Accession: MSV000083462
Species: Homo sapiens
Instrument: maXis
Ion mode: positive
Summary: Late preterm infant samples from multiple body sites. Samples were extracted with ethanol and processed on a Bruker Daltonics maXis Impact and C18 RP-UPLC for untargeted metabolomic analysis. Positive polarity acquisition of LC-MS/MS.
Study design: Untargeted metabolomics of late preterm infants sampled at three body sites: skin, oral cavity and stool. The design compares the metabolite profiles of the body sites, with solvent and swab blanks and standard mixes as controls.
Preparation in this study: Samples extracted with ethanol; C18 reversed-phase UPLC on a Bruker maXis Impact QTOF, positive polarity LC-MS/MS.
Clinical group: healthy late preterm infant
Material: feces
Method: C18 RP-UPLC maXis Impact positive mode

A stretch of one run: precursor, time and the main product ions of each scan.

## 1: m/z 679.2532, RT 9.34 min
strong (>30%): 538.5196 365.1357 337.1044
medium (5-30%): 539.5204 366.1385 338.1073
weak (<5%): 540.5276 367.1435 184.0732

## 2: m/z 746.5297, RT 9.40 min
strong (>30%): 737.5011 679.4604 621.4183 563.3775 505.3361 447.2924 389.2512 331.2088 233.1761 184.0732 175.1329 157.1044 117.0907
medium (5-30%): 680.4590 622.4216 506.3410 448.2953 313.1973 291.2184 186.1243 115.0758 99.0800

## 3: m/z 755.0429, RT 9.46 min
strong (>30%): 753.4937 737.5056 679.4605 621.4130 563.3788 505.3357 447.2920 389.2504 313.1994 233.1746 215.1446 186.1244 184.0732 175.1314 157.1038 117.0909
medium (5-30%): 622.4231 564.3731 506.3391 331.2085 157.1228 115.0757

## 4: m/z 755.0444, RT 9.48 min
strong (>30%): 737.4984 679.4592 621.4208 563.3701 505.3323 447.2922 389.2508 186.1238 184.0734 175.1330 157.1040 117.0909
medium (5-30%): 753.5401 753.4818 752.5486 738.5046 622.4202 390.2518 371.2463 313.1996 233.1708 87.0451

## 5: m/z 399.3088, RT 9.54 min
strong (>30%): 399.3073
medium (5-30%): 396.4570 135.1180 133.9756
weak (<5%): 397.4630 184.0749

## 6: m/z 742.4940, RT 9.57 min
strong (>30%): 742.4964
medium (5-30%): 739.5689 117.0910
weak (<5%): 740.5593 740.5102 739.5174 737.5059 719.4943 679.4597 563.3717 505.3385 447.2862 417.2475 337.1076 260.2395 184.0722 157.1022 108.0884

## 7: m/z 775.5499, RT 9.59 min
strong (>30%): 737.5025 679.4600 621.4180 563.3781 505.3334 447.2926 389.2520 233.1732 175.1326 157.1214 117.0911
medium (5-30%): 680.4658 622.4191 564.3682 506.3350 448.2963 331.2100 313.1987 215.1467 186.1271 157.1040 99.0792

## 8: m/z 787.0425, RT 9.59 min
strong (>30%): 787.0427
weak (<5%): 785.5291 737.5020 680.4626 679.4625 622.4236 621.4164 563.3787 505.3330 471.3088 447.2923 389.2516 337.1041 244.1630 233.1742 186.1231 184.0729 175.1322 157.1212 157.1031 117.0904 99.0806

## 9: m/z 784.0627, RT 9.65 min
strong (>30%): 737.5028 679.4611 621.4153 563.3775 505.3343 447.2932 389.2497 233.1740 186.1235 184.0731 175.1325 157.1214 157.1038 117.0914
medium (5-30%): 506.3379 471.3087 448.2955 331.2098 244.1661 215.1443 115.0756 99.0789

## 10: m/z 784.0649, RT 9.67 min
strong (>30%): 737.5085 679.4583 622.4203 621.4178 563.3770 506.3348 505.3351 447.2935 389.2515 331.2076 273.1866 233.1749 215.1446 186.1222 184.0737 175.1325 157.1057 117.0909 115.0760 99.0803
medium (5-30%): 564.3834 244.1664

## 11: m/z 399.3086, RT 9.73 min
strong (>30%): 399.3073
medium (5-30%): 397.4550 396.4551
weak (<5%): 264.2701 163.0743 95.0860

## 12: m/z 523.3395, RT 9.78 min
strong (>30%): 523.3404
medium (5-30%): 521.3945 520.4072
weak (<5%): 504.4214 237.1347 236.1328 235.1312 95.0881

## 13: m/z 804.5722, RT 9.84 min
strong (>30%): 795.5406 737.5029 679.4608 621.4217 563.3760 505.3355 447.2939 389.2497 233.1734 186.1245 175.1335 157.1041 117.0907
medium (5-30%): 738.5043 622.4229 564.3776 506.3358 331.2057 313.1974 157.1208 115.0747 99.0808

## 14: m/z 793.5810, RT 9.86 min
strong (>30%): 233.1748 175.1327 157.1227 117.0908 115.0751 108.0853 99.0804 87.0447
medium (5-30%): 425.3055 309.2283 291.2165 234.1802 215.1640 204.1542 195.1495 176.1359 173.1169 166.1261 137.1070 118.0936 101.0953 79.0658

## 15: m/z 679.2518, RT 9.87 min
strong (>30%): 365.1351 337.1042
medium (5-30%): 366.1391 338.1076
weak (<5%): 367.1396

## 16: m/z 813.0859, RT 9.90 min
strong (>30%): 796.5464 795.5461 738.5099 737.5023 680.4572 679.4550 621.4200 564.3774 563.3770 505.3337 447.2923 389.2507 331.2103 233.1752 215.1453 186.1240 175.1332 157.1213 157.1062 117.0907 115.0751 87.0443

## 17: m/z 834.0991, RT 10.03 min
strong (>30%): 795.5503 737.5050 679.4609 621.4196 563.3760 505.3353 447.2936 389.2517 233.1744 186.1234 175.1325 157.1191 157.1053 117.0905 115.0758 99.0811
medium (5-30%): 680.4634 622.4208 564.3796 331.2114 313.1994 87.0443

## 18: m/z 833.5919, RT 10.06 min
strong (>30%): 830.0613 795.5454 737.5023 679.4602 621.4187 563.3763 505.3346 447.2935 389.2521 233.1742 186.1232 175.1336 157.1219 157.1037 117.0905 115.0753 99.0802
medium (5-30%): 622.4238 564.3797 448.2980 331.2100 108.0862

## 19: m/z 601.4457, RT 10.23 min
strong (>30%): 601.4474 321.2392 319.1872 317.1715
medium (5-30%): 599.4579 411.3587 323.2543 320.1932 318.1765
weak (<5%): 412.3669 322.2448 320.2268 315.1565

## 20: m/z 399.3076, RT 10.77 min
strong (>30%): 399.3090
medium (5-30%): 397.4184 396.4219
weak (<5%): 397.3279 340.3623 159.1180 121.1034

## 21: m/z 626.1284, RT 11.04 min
strong (>30%): 623.0312
medium (5-30%): 624.0349 622.0237 541.0017 540.0098 265.2518 117.0912
weak (<5%): 559.0215 476.9923 175.1320

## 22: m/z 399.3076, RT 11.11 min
strong (>30%): 399.3074
medium (5-30%): 397.4171 396.4175 95.0856

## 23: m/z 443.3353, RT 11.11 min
strong (>30%): 443.3346
medium (5-30%): 440.4648 389.1713 333.0939 315.0993 259.0328
weak (<5%): 441.3204 179.0661

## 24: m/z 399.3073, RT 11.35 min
strong (>30%): 399.3080
medium (5-30%): 352.6815 248.0660
weak (<5%): 264.1081

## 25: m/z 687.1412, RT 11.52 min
strong (>30%): 687.1376
medium (5-30%): 679.4572 621.4200 563.3785 505.3303 496.3445 447.2932 438.2887 409.2622 389.2495 365.1476 331.2078 261.1382 233.1724 232.1165 203.0920 175.1304 155.0772 117.0919
weak (<5%): 496.8319 204.0898 174.0690

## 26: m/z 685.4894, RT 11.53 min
strong (>30%): 679.4573 622.4265 621.4177 563.3723 525.3411 506.3355 505.3376 496.3306 467.3035 448.2996 447.2950 438.2892 409.2687 389.2546 380.2465 233.1116 203.0947 175.1324 174.0719 157.1199 117.0909 99.0811

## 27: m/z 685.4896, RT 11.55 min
strong (>30%): 679.4626 621.4087 563.3776 554.3732 525.3581 505.3405 496.8318 496.3351 467.3059 447.2970 438.2896 389.2486 380.2473 313.2012 261.1361 233.1771 232.1142 203.0931 175.1322 174.0713 155.0797 117.0897

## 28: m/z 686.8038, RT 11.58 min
strong (>30%): 686.8049
medium (5-30%): 679.4617 621.4210 563.3781 505.3342 496.3303 467.3098 447.2924 438.2895 409.2678 389.2498 307.1052 262.1315 249.0601 233.1735 232.1133 203.0951 175.1328 174.0714 157.1278 117.0914
weak (<5%): 331.2096

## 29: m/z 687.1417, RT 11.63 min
strong (>30%): 687.1404
medium (5-30%): 679.4604 621.4247 563.3774 505.3315 467.3106 447.2908 438.2830 409.2670 389.2514 380.2484 365.1485 203.0960 174.0735 117.0922
weak (<5%): 496.3295 307.1035 261.1363 232.1120 186.1241 175.1301 99.0803

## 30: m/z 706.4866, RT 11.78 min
strong (>30%): 706.4856 365.1354
medium (5-30%): 679.4567 563.3786 447.2935 438.2881 409.2646 380.2494 371.2393 366.1451
weak (<5%): 680.4668 564.3816 505.3351 496.3306 467.8041 467.2988 400.2628 389.2431 351.2197 239.0952 186.1236 117.0894

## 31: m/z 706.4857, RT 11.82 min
strong (>30%): 706.4849
medium (5-30%): 679.4587 496.8347 496.3377 467.3070 438.2862 409.2625 380.2451 366.1362 365.1369 117.0907
weak (<5%): 680.4605 563.3733 554.3722 467.8096 448.3066 447.2921 389.2500 313.2027 215.1435 186.1243 175.1327

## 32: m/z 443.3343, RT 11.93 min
strong (>30%): 443.3361
medium (5-30%): 179.0702
weak (<5%): 389.1741

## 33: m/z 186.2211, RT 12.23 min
strong (>30%): 118.9674 116.9719
medium (5-30%): 126.9674 119.9739 117.9792 102.9553
weak (<5%): 128.9641 127.9749

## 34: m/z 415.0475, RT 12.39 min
strong (>30%): 149.0596
medium (5-30%): 283.0259 238.9997 230.9986 220.9920 212.9844 195.0117 150.9827 150.0633 105.0340
weak (<5%): 284.0275 265.0157 257.0109 240.0031 168.9937

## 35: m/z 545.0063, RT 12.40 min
strong (>30%): 417.0850 399.0751 337.1051
medium (5-30%): 418.0891 401.0805 400.0789 390.0949 389.0927 371.0797 295.0450 285.0616 267.0551 233.0803 215.0216 197.0091 179.0007 149.0583 105.0327
weak (<5%): 355.1937 282.8842 266.9127 233.0329
